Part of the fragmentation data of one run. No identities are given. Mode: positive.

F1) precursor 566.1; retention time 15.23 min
strong (>30%): 281.6 282.6 299.6 309.6 310.6 327.7 566.1
medium (5-30%): 283.6 300.6 311.6 328.7

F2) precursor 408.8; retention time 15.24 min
strong (>30%): 89.1 195.3
medium (5-30%): 133.2 151.2 173.5 177.3 196.3 197.4
weak (<5%): 85.2 107.2 134.2 367.7 391.7

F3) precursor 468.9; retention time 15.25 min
strong (>30%): 89.1 133.2 283.5
medium (5-30%): 130.2 173.5 173.5 177.3 239.4 284.5 451.8
weak (<5%): 71.2 83.2 87.4 90.2 134.2 134.5 195.3 384.1 452.8 468.9

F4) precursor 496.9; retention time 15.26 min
strong (>30%): 89.1 133.2 283.5
medium (5-30%): 173.5 177.3 195.3 284.5 479.9 496.9
weak (<5%): 71.2 90.2 134.2 197.4 239.4 396.8 488.4

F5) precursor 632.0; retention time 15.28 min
strong (>30%): 233.4 234.4
medium (5-30%): 173.5 283.5
weak (<5%): 235.4 545.9 587.1

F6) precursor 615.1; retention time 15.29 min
strong (>30%): 89.1 133.2 415.7 615.1
medium (5-30%): 130.2 173.5 173.5 177.3 327.5 416.7 598.1
weak (<5%): 93.4 95.6 102.5 105.3 106.3 121.0 134.2 166.8 221.4 237.1 283.5 385.9 394.2 405.4 440.8

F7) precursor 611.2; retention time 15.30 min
strong (>30%): 281.6 282.6 299.6 310.6 327.7 566.1 567.1
medium (5-30%): 173.5 283.6 300.6 309.6 311.6 328.7 356.4 565.1
weak (<5%): 140.4 173.6 178.3 205.3 232.3 283.5 308.6 326.4 404.3 485.7 571.3

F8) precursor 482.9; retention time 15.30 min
strong (>30%): 89.1 133.2 283.5
medium (5-30%): 130.2 173.5 177.3 239.4 284.5 482.9
weak (<5%): 90.2 134.2 173.5 195.3 447.9 465.8

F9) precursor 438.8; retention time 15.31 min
strong (>30%): 89.1 133.2 239.4
medium (5-30%): 173.5 177.3 195.3 240.4 421.8
weak (<5%): 130.2 134.2 151.2

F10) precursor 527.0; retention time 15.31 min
strong (>30%): 89.1 133.2 327.5
medium (5-30%): 177.3 283.5 328.5 527.0
weak (<5%): 87.1 90.2 130.2 134.2 146.8 173.5 195.3 221.4 239.4 509.9 510.9

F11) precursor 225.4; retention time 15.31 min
strong (>30%): 118.1 140.1 141.1 185.2
medium (5-30%): 114.1 117.1 144.1 155.1 162.1 173.5 173.5 182.2 225.4
weak (<5%): 62.8 79.8 83.2 100.1 100.2 105.8 109.3 116.1 124.5 126.1 142.1 143.3 153.3 181.2 183.2

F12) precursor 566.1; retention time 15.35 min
strong (>30%): 281.6 282.6 299.6 309.6 310.6 327.7 566.1
medium (5-30%): 283.6 300.6 311.6 328.7
weak (<5%): 548.1

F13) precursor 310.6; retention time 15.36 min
strong (>30%): 310.6
medium (5-30%): 135.2 161.3 173.5 173.5
weak (<5%): 59.1 59.3 65.3 93.4 114.1 122.8 123.2 124.1 158.9 184.4 198.7 270.5

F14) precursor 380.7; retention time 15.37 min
strong (>30%): 89.1 195.3
medium (5-30%): 133.2 151.2 173.5 196.3 363.7
weak (<5%): 75.1 76.3 82.4 106.1 107.2 119.7 142.5 177.3 277.1 314.2 339.7 340.7

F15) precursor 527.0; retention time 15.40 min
strong (>30%): 89.1 133.2 327.5
medium (5-30%): 130.2 134.2 173.5 177.3 283.5 328.5 527.0
weak (<5%): 87.1 90.2 173.5 221.4 239.4 509.9 510.9

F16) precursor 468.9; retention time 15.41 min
strong (>30%): 89.1 133.2 283.5
medium (5-30%): 173.5 177.3 195.3 239.4 284.5 451.8
weak (<5%): 74.1 90.2 101.2 130.2 134.2 367.2 468.9

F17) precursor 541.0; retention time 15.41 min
strong (>30%): 89.1 133.2 327.5
medium (5-30%): 90.2 146.8 173.5 177.3 328.5 523.9 541.0
weak (<5%): 87.1 130.2 134.9 145.7 146.8 146.9 187.4 195.3 221.4 239.4 284.6 520.1 524.9 538.9

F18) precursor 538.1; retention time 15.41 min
strong (>30%): 281.6 282.6 299.6 538.1
medium (5-30%): 283.6 300.6
weak (<5%): 173.5

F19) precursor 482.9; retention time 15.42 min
strong (>30%): 89.1 133.2 283.5
medium (5-30%): 177.3 284.5 465.8 482.9
weak (<5%): 90.2 130.2 134.2 173.5 195.3 239.4

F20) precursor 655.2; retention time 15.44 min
strong (>30%): 173.5 311.6
medium (5-30%): 89.1 113.5 173.5 195.1 217.8 312.6 524.5 655.2
weak (<5%): 82.3 88.0 96.1 111.7 115.9 123.5 131.3 133.2 236.0 411.7

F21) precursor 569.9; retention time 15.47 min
strong (>30%): 89.1 133.2 173.5 371.6
medium (5-30%): 173.6 177.3 569.9
weak (<5%): 76.4 173.5 221.4 277.6 283.5 327.5 395.2 403.6 434.3 554.0 570.1

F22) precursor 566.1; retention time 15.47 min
strong (>30%): 281.6 282.6 299.6 309.6 310.6 327.7 566.1
medium (5-30%): 283.6 300.6 311.6 328.7

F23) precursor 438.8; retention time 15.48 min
strong (>30%): 89.1 133.2 239.4
medium (5-30%): 177.3 240.4 421.8
weak (<5%): 151.2 173.5 195.3 357.5

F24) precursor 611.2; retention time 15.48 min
strong (>30%): 282.6 299.6 310.6 327.7 566.1 567.1
medium (5-30%): 173.5 281.6 283.6 309.6 311.6 311.6 328.7 569.9 571.0
weak (<5%): 300.6 312.6 355.4 356.4 548.1 566.1 611.0

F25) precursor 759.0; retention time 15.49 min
strong (>30%): 173.5 299.4 359.4 429.5 503.6
medium (5-30%): 115.9 144.9 149.2 160.6 167.2 171.6 175.5 179.1 204.4 221.3 225.3 232.1 239.3 281.3 286.3 300.4 355.4 410.6 415.4 439.1 472.7 504.6 759.0

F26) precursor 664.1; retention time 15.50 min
strong (>30%): 439.6 495.8 496.8 551.9 608.0 664.1
medium (5-30%): 89.1 146.9 173.5 327.4 383.5 440.6 552.9 609.0 664.0
weak (<5%): 116.2 125.8 173.5 177.4 298.4 306.1 307.2 309.6 315.1 375.5 495.9 561.1 660.8

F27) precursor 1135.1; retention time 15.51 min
strong (>30%): 173.5 588.1 589.1
medium (5-30%): 173.5 828.5
weak (<5%): 109.7 128.0 132.6 149.1 163.3 172.7 185.0 186.8 194.7 284.8 393.1 598.9 663.8

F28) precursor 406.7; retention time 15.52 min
strong (>30%): 173.5 406.7
medium (5-30%): 69.3 105.4 133.2 160.1 184.7 188.8 195.3 239.4 268.5 272.9 319.7 360.7
weak (<5%): 94.3 127.7 179.7 324.6

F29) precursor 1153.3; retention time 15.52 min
strong (>30%): 588.1 589.1
medium (5-30%): 173.5
weak (<5%): 135.7 146.8 146.8 157.9 173.5 173.6 173.6 197.4 234.1 802.3 1042.0

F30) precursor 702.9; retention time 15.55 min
strong (>30%): 223.3 285.3 299.4 355.4 356.4 359.4 371.5 429.5
medium (5-30%): 91.1 114.2 167.2 190.3 224.3 225.3 286.3 297.4 300.4 322.4 360.4 372.5 373.5 382.4 430.5 445.6 446.6
weak (<5%): 303.3 308.3 326.4

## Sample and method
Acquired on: Orbitrap ID-X
This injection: method: Orbitrap ID-X, positive mode, MS2; run type: blank
Project: DOM Interlab-LCMS 2021 - lab13
Accession: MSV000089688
